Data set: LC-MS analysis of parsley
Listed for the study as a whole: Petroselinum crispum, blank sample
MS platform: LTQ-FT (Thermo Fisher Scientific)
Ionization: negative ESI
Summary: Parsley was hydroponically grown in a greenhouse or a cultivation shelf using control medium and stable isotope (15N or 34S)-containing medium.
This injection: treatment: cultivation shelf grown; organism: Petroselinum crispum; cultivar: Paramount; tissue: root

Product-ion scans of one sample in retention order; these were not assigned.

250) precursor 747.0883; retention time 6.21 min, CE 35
m/z 700.804 (100)
m/z 723.332 (45)
m/z 601.065 (39)
m/z 497.337 (34)
m/z 599.321 (19)
m/z 675.121 (14)
m/z 651.006 (12)
m/z 703.056 (10)
m/z 561.098 (10)
m/z 602.908 (9)
m/z 657.028 (7)
m/z 694.498 (6)
m/z 724.213 (4)

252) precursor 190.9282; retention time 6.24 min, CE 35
m/z 146.932 (100)

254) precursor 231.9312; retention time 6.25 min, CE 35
m/z 187.937 (100)
m/z 185.970 (4)
m/z 143.887 (2)

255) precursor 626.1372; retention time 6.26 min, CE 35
m/z 563.287 (100)
m/z 536.905 (11)
m/z 535.850 (10)
m/z 579.520 (7)
m/z 558.672 (4)
m/z 599.905 (3)
m/z 553.136 (2)

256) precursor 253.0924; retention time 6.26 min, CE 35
m/z 207.065 (100)
m/z 208.951 (6)
m/z 235.055 (5)
m/z 222.954 (4)
m/z 137.952 (2)
m/z 163.943 (2)

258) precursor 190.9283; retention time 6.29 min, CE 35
m/z 146.940 (100)

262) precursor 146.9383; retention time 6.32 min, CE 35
m/z 102.880 (100)
m/z 129.087 (2)

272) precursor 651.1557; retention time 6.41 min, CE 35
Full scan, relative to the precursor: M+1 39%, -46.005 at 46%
m/z 604.902 (100)
m/z 628.677 (48)
m/z 607.835 (44)
m/z 566.645 (27)
m/z 539.028 (23)
m/z 582.452 (12)
m/z 570.864 (5)
m/z 605.593 (4)

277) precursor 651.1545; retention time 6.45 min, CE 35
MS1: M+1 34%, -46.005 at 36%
m/z 628.642 (100)
m/z 605.058 (69)
m/z 614.893 (59)
m/z 606.442 (58)
m/z 576.808 (57)
m/z 560.806 (34)
m/z 582.515 (33)
m/z 588.200 (32)
m/z 623.190 (20)
m/z 621.897 (19)
m/z 344.810 (18)
m/z 633.047 (18)
m/z 540.316 (14)
m/z 562.979 (13)
m/z 607.794 (11)

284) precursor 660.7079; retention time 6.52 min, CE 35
m/z 352.981 (100)
m/z 614.735 (19)
m/z 570.831 (19)
m/z 263.040 (18)
m/z 638.008 (11)
m/z 587.270 (9)
m/z 629.409 (9)
m/z 642.417 (8)
m/z 643.237 (5)
m/z 218.832 (4)
m/z 352.068 (4)
m/z 593.724 (4)
m/z 573.945 (4)
m/z 616.535 (4)
m/z 234.827 (3)

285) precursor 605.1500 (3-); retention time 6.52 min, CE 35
m/z 269.047 (100)
m/z 545.320 (36)
m/z 563.231 (32)
m/z 473.212 (22)
m/z 459.794 (6)
m/z 311.060 (6)
m/z 531.037 (3)
m/z 515.672 (3)
m/z 578.398 (3)
m/z 350.621 (3)
m/z 531.819 (2)

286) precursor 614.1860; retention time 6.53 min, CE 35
m/z 523.799 (100)
m/z 595.887 (64)
m/z 272.256 (45)
m/z 479.757 (32)
m/z 305.873 (31)
m/z 568.964 (31)
m/z 560.969 (26)
m/z 279.334 (25)
m/z 584.083 (24)
m/z 525.768 (24)
m/z 571.381 (22)
m/z 481.785 (20)
m/z 467.953 (19)
m/z 567.896 (18)
m/z 325.306 (15)
m/z 526.895 (14)
m/z 434.360 (13)
m/z 604.806 (8)
m/z 570.694 (7)

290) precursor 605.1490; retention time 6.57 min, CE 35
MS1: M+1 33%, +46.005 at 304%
m/z 269.093 (100)
m/z 563.236 (60)
m/z 545.312 (23)
m/z 473.275 (19)
m/z 587.361 (8)
m/z 560.215 (7)
m/z 443.263 (5)
m/z 437.711 (3)
m/z 471.942 (3)
m/z 310.739 (3)
m/z 454.909 (3)
m/z 595.746 (2)
m/z 516.038 (2)
m/z 270.160 (2)

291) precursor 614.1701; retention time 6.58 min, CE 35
m/z 590.485 (100)
m/z 567.880 (24)
m/z 433.819 (16)
m/z 576.040 (15)
m/z 507.583 (13)
m/z 591.372 (13)
m/z 378.174 (11)
m/z 523.865 (10)
m/z 525.826 (9)
m/z 484.802 (8)

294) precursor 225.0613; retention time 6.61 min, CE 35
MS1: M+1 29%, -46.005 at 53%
m/z 179.038 (100)
m/z 206.969 (23)
m/z 180.983 (12)
m/z 151.031 (4)

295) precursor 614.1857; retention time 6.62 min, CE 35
m/z 523.810 (100)
m/z 467.795 (62)
m/z 540.781 (56)
m/z 525.988 (47)
m/z 522.736 (46)
m/z 570.095 (44)
m/z 546.292 (41)
m/z 567.722 (36)
m/z 514.607 (25)
m/z 583.617 (25)
m/z 561.825 (18)
m/z 308.135 (18)
m/z 524.647 (17)
m/z 605.862 (17)
m/z 434.314 (17)
m/z 504.176 (15)
m/z 305.914 (11)

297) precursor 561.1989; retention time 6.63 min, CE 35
m/z 471.013 (100)
m/z 489.564 (36)
m/z 454.160 (31)
m/z 516.846 (31)
m/z 498.817 (29)
m/z 514.844 (28)
m/z 529.872 (20)
m/z 511.872 (19)
m/z 396.987 (17)
m/z 415.080 (13)
m/z 426.814 (9)
m/z 504.739 (8)
m/z 515.977 (4)
m/z 309.060 (4)

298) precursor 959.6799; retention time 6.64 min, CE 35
m/z 871.466 (100)
m/z 677.333 (71)
m/z 885.304 (57)
m/z 927.686 (53)

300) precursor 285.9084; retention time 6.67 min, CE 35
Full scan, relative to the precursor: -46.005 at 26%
m/z 239.901 (100)
m/z 242.017 (8)

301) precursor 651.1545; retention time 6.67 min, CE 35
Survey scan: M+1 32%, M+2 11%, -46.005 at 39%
m/z 605.816 (100)
m/z 628.747 (68)
m/z 634.869 (65)
m/z 643.169 (53)
m/z 562.833 (33)
m/z 508.944 (30)
m/z 608.843 (26)
m/z 520.943 (24)
m/z 633.815 (18)
m/z 448.023 (18)
m/z 577.800 (17)
m/z 606.950 (16)
m/z 506.814 (12)
m/z 297.884 (12)
m/z 584.111 (11)
m/z 546.792 (11)
m/z 526.222 (11)
m/z 561.828 (10)
m/z 629.623 (8)

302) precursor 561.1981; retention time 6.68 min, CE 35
m/z 357.253 (100)
m/z 514.693 (90)
m/z 538.806 (61)
m/z 526.849 (59)
m/z 470.917 (52)
m/z 493.229 (39)
m/z 414.956 (38)
m/z 487.925 (33)
m/z 543.306 (31)
m/z 486.874 (20)
m/z 542.339 (13)

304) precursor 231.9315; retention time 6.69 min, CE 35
m/z 187.826 (100)
m/z 158.031 (2)

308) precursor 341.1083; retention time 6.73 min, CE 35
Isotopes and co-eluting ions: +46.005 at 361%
m/z 296.912 (100)
m/z 295.024 (57)
m/z 250.848 (29)
m/z 297.745 (21)
m/z 179.063 (20)
m/z 322.875 (19)
m/z 296.242 (18)
m/z 100.961 (9)
m/z 294.094 (9)
m/z 312.805 (8)
m/z 212.918 (6)
m/z 206.960 (6)
m/z 191.021 (6)
m/z 112.899 (4)
m/z 255.782 (3)
m/z 309.856 (3)
m/z 118.960 (3)
m/z 143.169 (3)

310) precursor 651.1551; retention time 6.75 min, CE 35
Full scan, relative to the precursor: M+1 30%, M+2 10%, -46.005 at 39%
m/z 516.062 (100)
m/z 629.040 (97)
m/z 561.559 (87)
m/z 577.751 (70)
m/z 562.850 (58)
m/z 590.072 (58)
m/z 563.680 (54)
m/z 587.892 (53)
m/z 505.969 (49)
m/z 607.695 (34)
m/z 518.601 (32)
m/z 605.829 (15)
m/z 584.717 (9)
m/z 525.749 (8)

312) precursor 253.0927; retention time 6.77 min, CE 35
m/z 207.001 (100)
m/z 209.068 (10)
m/z 162.963 (2)
m/z 133.179 (2)

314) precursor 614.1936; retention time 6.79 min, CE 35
m/z 523.824 (100)
m/z 466.740 (66)
m/z 587.561 (61)
m/z 596.039 (61)
m/z 593.177 (59)
m/z 482.007 (44)
m/z 568.593 (39)
m/z 468.042 (35)
m/z 480.285 (27)
m/z 538.908 (26)
m/z 583.504 (24)
m/z 271.973 (23)
m/z 305.876 (21)
m/z 377.783 (19)
m/z 489.043 (17)
m/z 561.375 (17)
m/z 525.884 (12)
m/z 569.647 (12)
m/z 469.746 (12)
m/z 594.974 (11)
m/z 486.096 (11)
m/z 567.825 (10)

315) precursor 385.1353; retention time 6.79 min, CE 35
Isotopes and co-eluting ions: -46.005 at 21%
m/z 339.147 (100)
m/z 366.908 (8)
m/z 339.797 (6)
m/z 341.015 (5)
m/z 370.130 (3)
m/z 314.032 (3)

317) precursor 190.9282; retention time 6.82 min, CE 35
m/z 146.925 (100)

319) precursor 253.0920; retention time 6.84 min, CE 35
m/z 206.977 (100)
m/z 208.893 (13)
m/z 210.024 (3)
m/z 179.176 (2)

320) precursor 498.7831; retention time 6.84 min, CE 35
m/z 352.897 (100)
m/z 191.064 (37)
m/z 408.762 (18)
m/z 340.851 (6)
m/z 371.191 (5)
m/z 409.425 (5)
m/z 440.118 (5)
m/z 436.810 (4)
m/z 263.060 (4)
m/z 415.264 (3)
m/z 453.295 (3)
